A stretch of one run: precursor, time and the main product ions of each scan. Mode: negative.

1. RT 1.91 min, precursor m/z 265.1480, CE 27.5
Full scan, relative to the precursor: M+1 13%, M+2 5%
265.1483;1000
96.9611;174

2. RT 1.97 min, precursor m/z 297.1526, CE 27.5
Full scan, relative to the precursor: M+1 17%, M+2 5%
297.1533;1000
183.0133;25
236.7540;10
113.0555;7
127.0427;7
236.8720;7

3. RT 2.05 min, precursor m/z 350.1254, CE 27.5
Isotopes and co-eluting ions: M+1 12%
265.1481;1000
61.9884;56
96.9612;52
91.9749;46
350.1227;30

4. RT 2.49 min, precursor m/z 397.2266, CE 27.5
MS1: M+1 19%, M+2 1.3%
397.2271;1000
96.9612;63
295.7053;33
177.9175;28
236.8647;27
168.0901;26
216.2444;25

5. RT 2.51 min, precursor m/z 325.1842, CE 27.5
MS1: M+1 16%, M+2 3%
325.1845;1000
183.0135;17
91.9765;8

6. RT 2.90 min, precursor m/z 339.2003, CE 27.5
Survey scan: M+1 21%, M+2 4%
339.2003;1000
183.0130;25
91.9726;13
91.9773;10
108.0504;9
102.9129;9
193.1597;9
66.0095;8
148.8610;7
64.0880;7

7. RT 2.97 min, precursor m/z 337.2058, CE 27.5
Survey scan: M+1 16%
337.2057;1000
96.9611;35
91.9762;25
196.0750;14
122.9970;14
234.7591;14
71.9163;14
56.9747;13

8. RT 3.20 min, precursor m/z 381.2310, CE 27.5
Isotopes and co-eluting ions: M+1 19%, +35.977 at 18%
381.2318;1000
91.9738;63
96.9611;37
317.1621;34
67.9948;34
200.0970;31
134.1257;29

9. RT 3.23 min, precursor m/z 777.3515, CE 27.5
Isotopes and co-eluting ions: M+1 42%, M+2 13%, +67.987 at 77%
91.9777;1000
112.9875;355
134.9751;343
210.1632;312
161.0867;307
54.0144;293

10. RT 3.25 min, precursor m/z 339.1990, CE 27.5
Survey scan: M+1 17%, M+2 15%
339.2003;1000
91.9729;68
91.9777;49
337.3104;39
117.0636;33
83.0091;30

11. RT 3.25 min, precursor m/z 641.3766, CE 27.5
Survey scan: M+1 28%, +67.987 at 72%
112.9873;1000
91.9781;473
91.9721;341
278.0410;216
301.0702;211
561.7985;208
68.9599;172
90.9290;170
50.8965;154
54.0734;138

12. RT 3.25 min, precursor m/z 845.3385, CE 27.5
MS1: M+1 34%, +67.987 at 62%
91.9752;1000
112.9873;494
599.0740;284
798.6267;246
351.2256;230
305.2454;223
104.1052;213
634.1094;208
140.9565;202

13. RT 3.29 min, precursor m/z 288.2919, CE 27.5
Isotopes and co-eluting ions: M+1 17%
288.2930;1000
91.9721;63
91.9777;57
261.8831;30
246.1783;29
167.9391;28
82.0766;26
82.9323;25

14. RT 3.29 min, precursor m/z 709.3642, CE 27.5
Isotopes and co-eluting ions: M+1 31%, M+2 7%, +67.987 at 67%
91.9768;1000
112.9871;657
438.6952;321
641.6688;288
370.2384;280
704.5101;276
123.0968;240
155.1385;227
70.0457;221

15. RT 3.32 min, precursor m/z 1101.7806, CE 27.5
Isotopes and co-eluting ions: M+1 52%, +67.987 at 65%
513.3698;1000
288.2928;814
91.9749;292
224.0706;140
939.9764;57
1012.0287;57
323.2104;55
644.2848;52
783.2606;50
262.7901;49
187.0430;45
148.9090;44
119.1573;43
94.8815;42

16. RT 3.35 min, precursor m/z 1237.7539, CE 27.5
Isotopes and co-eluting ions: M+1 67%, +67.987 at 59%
91.9770;1000
112.9872;911
423.8338;231
572.7640;214
1024.2145;208
895.3104;207
853.2045;203
174.1556;191
216.9880;166
146.0874;152

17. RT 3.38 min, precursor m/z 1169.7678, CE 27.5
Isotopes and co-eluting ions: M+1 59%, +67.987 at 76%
112.9870;1000
91.9777;462
355.8034;339
458.8177;322
120.0704;319
167.8565;297

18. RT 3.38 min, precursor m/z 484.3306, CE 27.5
287.2866;1000
196.0394;104
484.3314;65
91.9749;54

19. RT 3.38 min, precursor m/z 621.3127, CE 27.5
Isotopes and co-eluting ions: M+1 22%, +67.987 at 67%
288.2927;1000
91.9756;872
485.3381;865
196.0380;288
280.8759;264
156.9651;261
330.7189;254

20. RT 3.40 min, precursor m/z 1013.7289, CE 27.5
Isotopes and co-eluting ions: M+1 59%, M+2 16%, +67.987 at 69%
288.2922;1000
485.3395;339
91.9749;266
358.1189;114
610.1234;94
145.0119;93
146.1354;91
152.9073;88

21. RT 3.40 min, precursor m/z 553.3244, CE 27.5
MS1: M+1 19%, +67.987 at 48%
288.2928;1000
485.3390;269
196.0395;93
214.0494;32

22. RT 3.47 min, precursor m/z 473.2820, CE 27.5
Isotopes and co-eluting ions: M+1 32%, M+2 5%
473.2829;1000
91.9758;71
126.1072;38
167.8933;33
74.9794;31

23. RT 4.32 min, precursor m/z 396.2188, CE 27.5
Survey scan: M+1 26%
396.2179;1000
91.9776;29
227.9656;29
91.9728;28
67.0130;26
366.2346;24
83.8899;22

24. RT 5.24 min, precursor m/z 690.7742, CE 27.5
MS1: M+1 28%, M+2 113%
690.7705;1000
91.9765;465
258.2233;173
487.0861;161
594.3044;146
91.9715;140
124.9592;128
86.0134;117

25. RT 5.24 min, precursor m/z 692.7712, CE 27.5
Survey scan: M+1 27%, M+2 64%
692.7700;1000
91.9727;318
344.0325;167
322.8752;156
81.0461;120

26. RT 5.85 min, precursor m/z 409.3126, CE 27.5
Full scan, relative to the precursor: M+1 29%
409.3117;1000
91.9762;17
166.2056;9
158.0113;9

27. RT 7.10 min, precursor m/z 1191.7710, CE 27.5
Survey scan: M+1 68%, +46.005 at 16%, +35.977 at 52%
221.1560;1000
91.9780;758
277.1821;665
205.1613;656
969.6091;547
751.4427;517
607.4017;476
915.6034;445
389.2375;427
533.2791;374
697.4366;324
1187.4336;290
874.1000;287
291.0002;263
435.1045;246
145.0263;245
395.3820;239
234.2796;233

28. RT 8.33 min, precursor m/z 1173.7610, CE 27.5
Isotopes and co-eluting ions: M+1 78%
1173.7614;1000
91.9731;155
257.1548;148
91.9793;53
387.2175;50
966.6447;36
582.7261;33
181.7767;32
542.4843;31
88.0914;29

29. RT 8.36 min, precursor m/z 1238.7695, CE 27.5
91.9760;1000
405.3128;192
382.8201;188
360.9226;187
533.5871;173
213.7986;146

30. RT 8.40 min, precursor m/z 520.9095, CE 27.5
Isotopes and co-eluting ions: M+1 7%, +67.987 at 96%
91.9760;1000
253.1687;516
76.8110;478
78.8146;462
199.8305;430
63.2952;411
120.8078;403
75.8538;392
82.8007;390
54.7090;358
63.6498;356
67.5754;337

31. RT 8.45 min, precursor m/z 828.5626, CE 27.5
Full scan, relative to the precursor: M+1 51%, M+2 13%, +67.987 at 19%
828.5639;1000
288.2929;992
241.2179;908
241.0126;709
539.2622;380
377.2104;365
152.9969;271
223.0019;229
297.0372;117
78.9592;109
91.9769;83
259.0222;77
557.2747;59
92.0671;50
424.2852;49
395.2198;44
586.3341;41
315.0500;32

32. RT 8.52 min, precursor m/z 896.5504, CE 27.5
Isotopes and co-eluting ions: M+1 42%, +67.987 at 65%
828.5645;1000
241.2185;478
91.9749;473
241.0122;399
288.2935;322
377.2107;251
539.2600;111
143.1005;93
153.1320;93
71.9066;89
394.6877;84
460.1061;81
282.0815;76
78.9256;69
79.9718;67

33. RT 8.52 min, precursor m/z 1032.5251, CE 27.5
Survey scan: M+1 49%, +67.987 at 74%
828.5601;1000
91.9745;641
241.2183;193
288.2911;191
241.0129;174
330.9825;163
539.2664;160
929.8762;145
567.9369;137
410.9896;132
754.0082;131
538.8698;123

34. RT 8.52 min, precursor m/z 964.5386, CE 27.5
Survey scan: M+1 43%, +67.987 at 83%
828.5641;1000
91.9780;436
241.0127;377
288.2931;281
91.9717;263
241.2171;229
177.8444;162
613.9891;161
573.3345;155
457.9727;151
305.2578;139

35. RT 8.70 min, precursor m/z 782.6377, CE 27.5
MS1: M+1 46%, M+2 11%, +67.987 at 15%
722.6174;1000
168.0443;485
78.9594;120

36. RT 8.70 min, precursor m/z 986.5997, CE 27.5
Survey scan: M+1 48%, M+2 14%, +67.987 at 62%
112.9872;1000
180.9740;98
91.9774;83
91.9713;41

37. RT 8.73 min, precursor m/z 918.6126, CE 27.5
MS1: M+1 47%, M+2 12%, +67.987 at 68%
112.9872;1000
722.6170;136
91.9760;49
180.9746;36

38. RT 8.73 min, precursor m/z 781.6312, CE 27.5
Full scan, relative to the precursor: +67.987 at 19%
721.6113;1000
168.0444;523
78.9595;160
91.9775;145
91.9714;74
763.2037;40
537.3332;34

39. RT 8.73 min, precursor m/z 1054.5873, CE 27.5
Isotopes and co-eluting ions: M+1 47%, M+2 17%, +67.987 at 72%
112.9871;1000
91.9755;179
180.9735;167
248.9604;127
961.4958;35
1007.0679;34
722.6249;31

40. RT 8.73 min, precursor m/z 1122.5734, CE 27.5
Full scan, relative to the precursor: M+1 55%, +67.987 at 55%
112.9872;1000
248.9620;235
180.9742;224
91.9774;223
528.0190;59
501.0206;49
233.7702;43

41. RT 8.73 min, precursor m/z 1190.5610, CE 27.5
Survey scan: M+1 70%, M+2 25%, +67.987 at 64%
112.9872;1000
91.9769;608
248.9616;318
180.9740;217
993.5280;129
617.8693;115
772.3145;114
234.7462;107
825.2574;106
119.8672;105

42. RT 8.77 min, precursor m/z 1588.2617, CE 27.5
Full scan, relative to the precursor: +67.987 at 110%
722.6249;1000
112.9870;696
1167.0453;406
518.6642;287
373.9119;280
444.0898;270
436.0305;243
324.3857;239
242.1724;222
365.7104;215
194.5513;201
139.5744;161
145.9991;155
110.3730;146

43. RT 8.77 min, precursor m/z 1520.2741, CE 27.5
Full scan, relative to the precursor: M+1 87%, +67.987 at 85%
722.6175;1000
321.3385;99
588.6573;87
778.9388;87
324.6207;82
167.7080;82
116.4444;74
213.1033;70
115.4352;64

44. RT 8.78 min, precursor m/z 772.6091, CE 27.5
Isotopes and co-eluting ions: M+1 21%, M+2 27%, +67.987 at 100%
722.6196;1000
91.9759;485
168.0442;260
272.0193;119

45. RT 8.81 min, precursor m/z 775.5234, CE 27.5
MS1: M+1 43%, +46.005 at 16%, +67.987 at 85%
241.2177;1000
91.9753;939
504.2361;688
377.2108;583
152.9976;582
288.2926;469
775.5267;456
551.3152;287
111.8458;250
511.5826;206
79.9824;205
221.8528;202
450.9332;193
203.0441;190

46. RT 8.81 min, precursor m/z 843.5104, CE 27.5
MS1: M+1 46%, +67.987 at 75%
91.9738;1000
775.5270;854
377.2108;648
241.2185;643
504.2336;462
383.7563;339
152.9980;335
630.3549;334
425.3562;332
587.8724;328
467.4870;317
509.4600;307
474.5383;306
300.8874;280
518.0326;276
70.9246;244
81.8766;240

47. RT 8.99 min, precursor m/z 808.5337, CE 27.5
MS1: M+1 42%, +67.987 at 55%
288.2928;1000
241.2179;325
740.5469;254
152.9970;70
377.2107;38
469.2581;31

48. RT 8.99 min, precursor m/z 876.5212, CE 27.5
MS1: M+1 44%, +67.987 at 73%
288.2927;1000
740.5474;440
241.2179;317
91.9748;79
152.9974;74
288.3250;45
469.2581;32

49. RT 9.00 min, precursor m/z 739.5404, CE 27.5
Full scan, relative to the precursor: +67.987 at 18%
287.2866;1000
241.2179;358
739.5446;97
152.9971;63
91.9773;58
469.2585;47

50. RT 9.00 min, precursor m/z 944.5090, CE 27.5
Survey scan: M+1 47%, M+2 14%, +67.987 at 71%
288.2926;1000
740.5484;810
241.2178;387
91.9775;100
152.9968;83
112.9872;76
377.2098;58
91.9714;56
469.2546;53
242.9657;46

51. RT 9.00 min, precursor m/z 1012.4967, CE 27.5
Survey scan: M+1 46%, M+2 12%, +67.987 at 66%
740.5485;1000
288.2932;808
241.2188;243
112.9874;209
91.9725;151
91.9788;131
310.9532;110
152.9969;73
593.4667;48
97.8826;47
300.7253;46
155.9243;46
99.9163;41
77.0600;41

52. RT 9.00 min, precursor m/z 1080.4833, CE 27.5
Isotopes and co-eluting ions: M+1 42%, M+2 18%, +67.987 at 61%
740.5466;1000
288.2924;492
112.9874;221
310.9535;165
241.2176;129
91.9783;126
91.9724;119
469.2527;57
404.8201;57
242.9691;50
96.1304;50
261.1494;48
204.0247;48
120.1417;47

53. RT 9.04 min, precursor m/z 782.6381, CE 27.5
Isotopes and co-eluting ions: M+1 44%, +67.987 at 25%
722.6175;1000
168.0445;516
91.9762;273
78.9595;131
570.3095;44
672.9422;39
675.5467;36
228.9966;35

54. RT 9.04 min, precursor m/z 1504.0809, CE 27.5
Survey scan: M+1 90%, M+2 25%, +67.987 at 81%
288.2922;1000
741.5480;902
740.5519;790
992.9592;713
1426.7423;710
1286.8999;695
432.7516;657
463.6604;584
369.9810;565
142.7219;510

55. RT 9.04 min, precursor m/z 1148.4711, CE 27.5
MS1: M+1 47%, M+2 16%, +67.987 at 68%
740.5443;1000
91.9745;839
112.9873;421
288.2925;379
310.9530;319
254.9259;187
643.4045;186
1011.2560;170
523.0545;166
407.7521;154
95.9883;141
140.0952;136

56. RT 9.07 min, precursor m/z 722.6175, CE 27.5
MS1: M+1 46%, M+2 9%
168.0440;1000
722.6199;906
91.9770;778
703.5189;270
267.3335;250
119.0832;223
78.9594;222
77.1039;218
80.9316;204
147.0838;202
58.9764;185

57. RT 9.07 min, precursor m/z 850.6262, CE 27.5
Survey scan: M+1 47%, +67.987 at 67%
112.9871;1000
91.9759;312
781.1687;272
437.4843;221
325.3062;202
532.9858;198
241.9058;193
478.3897;189
302.3692;179
192.9804;177
233.7766;161
184.9452;159
129.0238;150
123.9090;148
125.9495;147

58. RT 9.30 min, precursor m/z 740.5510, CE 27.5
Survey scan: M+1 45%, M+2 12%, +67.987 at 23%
288.2928;1000
241.2178;358
740.5475;107
152.9970;90
91.9772;81
498.3207;33
106.9599;33
142.1126;32
705.0414;32
132.1382;32
469.2575;30

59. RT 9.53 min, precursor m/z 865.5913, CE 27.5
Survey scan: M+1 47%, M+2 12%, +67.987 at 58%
112.9872;1000
91.9783;39

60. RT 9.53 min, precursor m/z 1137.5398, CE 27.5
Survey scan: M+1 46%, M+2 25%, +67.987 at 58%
112.9873;1000
248.9613;201
180.9741;188
91.9734;109
398.0783;94
1028.6711;89
924.4838;85
214.8942;84
179.9929;76
188.8141;74
730.4955;74
162.1406;62

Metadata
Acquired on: Thermo Q Exactive Orbitrap
Run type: blank
Data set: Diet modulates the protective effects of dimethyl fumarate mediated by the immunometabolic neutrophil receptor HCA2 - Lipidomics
